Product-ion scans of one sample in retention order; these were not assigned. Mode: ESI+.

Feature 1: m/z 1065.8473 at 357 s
<MZ>184.0748 542.4860 666.4674 666.4866 703.5750 704.5774 725.5531 726.5561 782.5763 886.6602 1065.8452</MZ>
<RelativeIntensity>19 3 4 13 100 7 77 4 2 4 24</RelativeIntensity>

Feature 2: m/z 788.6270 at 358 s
<MZ>125.0009 184.0740 361.2694 502.3400 599.4993 603.5330 605.5217 647.5016 728.5170 730.5388 730.5832 770.6096 782.5689 788.6252</MZ>
<RelativeIntensity>1 24 1 1 1 13 1 13 1 2 1 1 3 100</RelativeIntensity>

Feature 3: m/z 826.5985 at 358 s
<MZ>184.0733 768.5532 826.6015</MZ>
<RelativeIntensity>18 100 36</RelativeIntensity>

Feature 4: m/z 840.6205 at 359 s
<MZ>184.0743 782.5651 840.6194</MZ>
<RelativeIntensity>13 100 13</RelativeIntensity>

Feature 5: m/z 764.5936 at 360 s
<MZ>184.0732 623.5010 706.5383</MZ>
<RelativeIntensity>23 12 100</RelativeIntensity>

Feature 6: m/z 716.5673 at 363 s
<MZ>184.0741 185.0775 252.2712 264.2689 506.4636 506.5042 518.4810 518.5010 518.5329 520.4994 536.5018 554.5113 573.4913 573.5175 575.4875 575.5148 698.5533 698.6057 699.4151 706.5457 714.2624 716.5593</MZ>
<RelativeIntensity>24 1 3 10 1 2 4 6 1 1 10 1 1 1 3 1 28 1 1 3 1 100</RelativeIntensity>

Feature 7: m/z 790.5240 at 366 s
<MZ>184.0738 369.3520 404.3886 732.5529</MZ>
<RelativeIntensity>19 29 10 100</RelativeIntensity>

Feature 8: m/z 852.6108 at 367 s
<MZ>184.0740 669.4861 793.4657 794.5669 852.6003</MZ>
<RelativeIntensity>14 3 3 100 66</RelativeIntensity>

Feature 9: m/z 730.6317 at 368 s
<MZ>125.0001 184.0740 185.0768 712.5792 728.2517</MZ>
<RelativeIntensity>3 100 18 4 3</RelativeIntensity>

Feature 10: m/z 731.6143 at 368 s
<MZ>125.0009 184.0735 185.0774 186.0778 713.5869</MZ>
<RelativeIntensity>3 100 30 11 5</RelativeIntensity>

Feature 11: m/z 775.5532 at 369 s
<MZ>184.0744 184.0959 478.3262 479.3606 522.5221 523.5156 550.3080 550.3370 551.3299 551.3498 603.5127 603.5526 716.4761 717.5507 717.5883 746.0246 770.5858 773.1149 775.5571</MZ>
<RelativeIntensity>11 1 6 1 3 1 1 5 1 1 1 1 3 6 16 1 6 2 100</RelativeIntensity>

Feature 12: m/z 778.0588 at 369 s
<MZ>184.0756 595.4717 645.4676 668.4961 719.4844 727.5726 732.5488 733.5613 756.5407 769.4651 769.4998</MZ>
<RelativeIntensity>27 4 5 3 4 17 100 7 3 3 8</RelativeIntensity>

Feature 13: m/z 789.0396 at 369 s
<MZ>184.0757 367.2003 401.1962 450.2814 476.3128 477.3064 478.3313 478.3569 479.3374 549.5180 550.3038 550.3370 595.2324 603.5287 604.5446 605.5427 624.5229 647.5004 660.4155 660.9019 660.9288 661.9233 711.4626 728.4893 728.5826 730.5549 730.5845 731.5723 731.6029 770.5037 771.4852 771.5262 785.4403 785.4700 786.4829 789.0410</MZ>
<RelativeIntensity>9 2 3 1 5 2 15 1 6 2 7 5 2 11 12 2 1 2 2 6 1 4 2 2 1 9 12 6 3 2 1 5 1 1 2 100</RelativeIntensity>

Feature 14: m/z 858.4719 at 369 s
<MZ>119.0855 184.0734 185.0765 186.0890 281.1499 413.2075 413.2307 415.2230 427.2532 550.3155 570.3418 573.2984 573.3293 578.3748 633.4432 672.4708 673.4690 689.3868 707.3719 707.4015 713.4802 800.6003 827.0513 829.5433 840.6058 841.4250 841.4664 855.8428 858.4786</MZ>
<RelativeIntensity>9 100 17 5 4 5 9 9 66 11 4 25 16 4 19 7 28 6 47 37 11 5 5 7 10 11 23 10 89</RelativeIntensity>

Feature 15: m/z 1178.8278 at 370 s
<MZ>184.0726 185.0713 369.3498 370.3555 371.3483 388.3703 404.3871 405.3920 550.3282 551.3373 732.5662 733.5461 733.5726 744.5178 745.5629 770.5737 776.0614 783.5671 784.5724 784.5941 785.5728 791.7169 791.7505 792.7286 792.7712 794.5699 806.5646 807.5726 808.5780 828.5615 829.5177 829.5530 858.5844 1050.7263 1175.0049 1178.8372</MZ>
<RelativeIntensity>2 1 5 4 1 1 5 5 1 1 1 2 2 1 1 2 3 3 1 1 1 1 2 2 2 1 15 5 2 3 1 1 1 2 1 100</RelativeIntensity>

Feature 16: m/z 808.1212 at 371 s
<MZ>86.0981 125.0004 184.0741 185.0768 186.0779 804.9827 805.9838</MZ>
<RelativeIntensity>3 6 100 25 5 3 4</RelativeIntensity>

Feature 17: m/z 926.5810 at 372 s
<MZ>184.0738 732.5511 828.5457 926.5797</MZ>
<RelativeIntensity>10 100 6 29</RelativeIntensity>

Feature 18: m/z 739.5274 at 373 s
<MZ>59.0634 184.0734 556.5046 680.4950 737.1262</MZ>
<RelativeIntensity>20 3 68 100 3</RelativeIntensity>

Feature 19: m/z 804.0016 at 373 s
<MZ>125.0017 184.0737 185.0775 599.4978 621.4836 745.4741 758.5657 782.5656 783.5671 784.5768</MZ>
<RelativeIntensity>2 68 7 4 32 33 3 100 94 38</RelativeIntensity>

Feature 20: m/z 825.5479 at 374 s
<MZ>86.0987 184.0753 185.0762 478.3076 478.3186 478.3503 550.3309 621.4866 623.5290 642.5078 697.4046 697.4434 766.4857 766.5170 766.5696 767.5629 767.6025 783.5471 784.5657 805.5779 807.5448 807.5800 825.5574</MZ>
<RelativeIntensity>1 20 2 1 2 2 6 10 7 3 5 2 2 2 3 45 8 1 2 3 3 2 100</RelativeIntensity>

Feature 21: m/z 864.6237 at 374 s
<MZ>184.0733 806.5663 864.6171</MZ>
<RelativeIntensity>11 100 17</RelativeIntensity>

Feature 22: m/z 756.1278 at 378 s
<MZ>124.9978 184.0728 185.0800 738.6030</MZ>
<RelativeIntensity>2 100 5 3</RelativeIntensity>

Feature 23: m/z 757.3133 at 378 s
<MZ>124.9990 166.0648 184.0732 185.0773 478.3208 502.3183 575.5223 696.4758</MZ>
<RelativeIntensity>5 2 100 16 3 5 5 5</RelativeIntensity>

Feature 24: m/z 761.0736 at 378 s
<MZ>86.0981 125.0002 184.0737 185.0764 186.0781 758.1387</MZ>
<RelativeIntensity>2 5 100 36 18 3</RelativeIntensity>

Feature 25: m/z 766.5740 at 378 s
<MZ>184.0734 579.5319 581.5372 624.5065 625.5073 758.5699 766.5684</MZ>
<RelativeIntensity>41 2 12 3 29 100 89</RelativeIntensity>

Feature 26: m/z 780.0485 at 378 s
<MZ>184.0733 185.0759 575.5021 597.4863 721.4780 758.5694 759.5677 760.5740 780.0524</MZ>
<RelativeIntensity>50 7 5 15 18 76 100 49 3</RelativeIntensity>

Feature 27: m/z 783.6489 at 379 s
<MZ>86.0985 125.0002 184.0733 184.9632 185.0758 496.3387 497.3412 781.0612</MZ>
<RelativeIntensity>3 8 100 5 37 2 3 15</RelativeIntensity>

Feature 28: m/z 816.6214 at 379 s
<MZ>184.0732 758.5667 816.6196</MZ>
<RelativeIntensity>16 100 15</RelativeIntensity>

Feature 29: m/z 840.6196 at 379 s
<MZ>184.0737 782.5676 840.6175</MZ>
<RelativeIntensity>13 100 17</RelativeIntensity>

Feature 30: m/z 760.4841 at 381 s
<MZ>86.0981 125.0007 184.0739 184.9630 185.0766 186.0782 497.3410 498.3459 758.1381</MZ>
<RelativeIntensity>3 7 100 2 53 31 3 2 15</RelativeIntensity>

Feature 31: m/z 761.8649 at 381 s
<MZ>124.9996 184.0741 185.0766 186.0781 187.0804 759.1353</MZ>
<RelativeIntensity>4 100 51 39 6 8</RelativeIntensity>

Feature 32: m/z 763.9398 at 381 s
<MZ>184.0733 185.0767 186.0782 187.0793 579.5344 623.5009</MZ>
<RelativeIntensity>16 10 10 4 100 99</RelativeIntensity>

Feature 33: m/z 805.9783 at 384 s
<MZ>146.9800 184.0739 185.0770 601.5202 623.4987 747.4901 747.5684 784.5806 785.5852 786.5891</MZ>
<RelativeIntensity>2 85 4 5 19 23 5 88 100 33</RelativeIntensity>

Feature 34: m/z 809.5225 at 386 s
<MZ>86.0976 125.0003 184.0738 185.0765 806.9874</MZ>
<RelativeIntensity>2 5 100 32 13</RelativeIntensity>

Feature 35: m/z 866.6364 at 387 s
<MZ>184.0736 808.5826 866.6357</MZ>
<RelativeIntensity>11 100 17</RelativeIntensity>

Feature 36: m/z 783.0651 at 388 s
<MZ>125.0006 184.0740 185.0769 758.5718 759.5742 780.5530 781.5564 783.0704</MZ>
<RelativeIntensity>3 100 6 8 7 8 7 3</RelativeIntensity>

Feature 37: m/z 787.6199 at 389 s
<MZ>124.9997 184.0741 185.0770 186.0784 187.0803 785.0696</MZ>
<RelativeIntensity>3 100 45 34 4 8</RelativeIntensity>

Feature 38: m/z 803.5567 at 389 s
<MZ>184.0728 185.0726 186.0822 443.2634 445.2738 478.3365 479.3253 502.3307 504.3423 528.3423 575.4982 601.5226 640.2694 662.4300 662.9247 662.9592 663.4462 664.2955 675.4366 758.5770 763.4482 763.4854 782.5543 782.5873 784.5787 785.5718 785.6124 786.5740 787.5693 787.6008 796.4868 800.9819 803.5570</MZ>
<RelativeIntensity>6 1 1 1 1 7 1 8 7 4 2 9 2 2 1 1 1 1 4 1 2 1 1 2 8 1 1 1 2 1 1 1 100</RelativeIntensity>

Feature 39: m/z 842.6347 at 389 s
<MZ>184.0741 784.5825 842.6339</MZ>
<RelativeIntensity>13 100 15</RelativeIntensity>

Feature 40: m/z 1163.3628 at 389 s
<MZ>184.0746 758.5654 759.5776 784.5872 785.5900</MZ>
<RelativeIntensity>9 54 7 100 16</RelativeIntensity>

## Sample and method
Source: Homo sapiens
Clinical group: healthy control
Material: fasted plasma
Method: positive mode QTOF
Study: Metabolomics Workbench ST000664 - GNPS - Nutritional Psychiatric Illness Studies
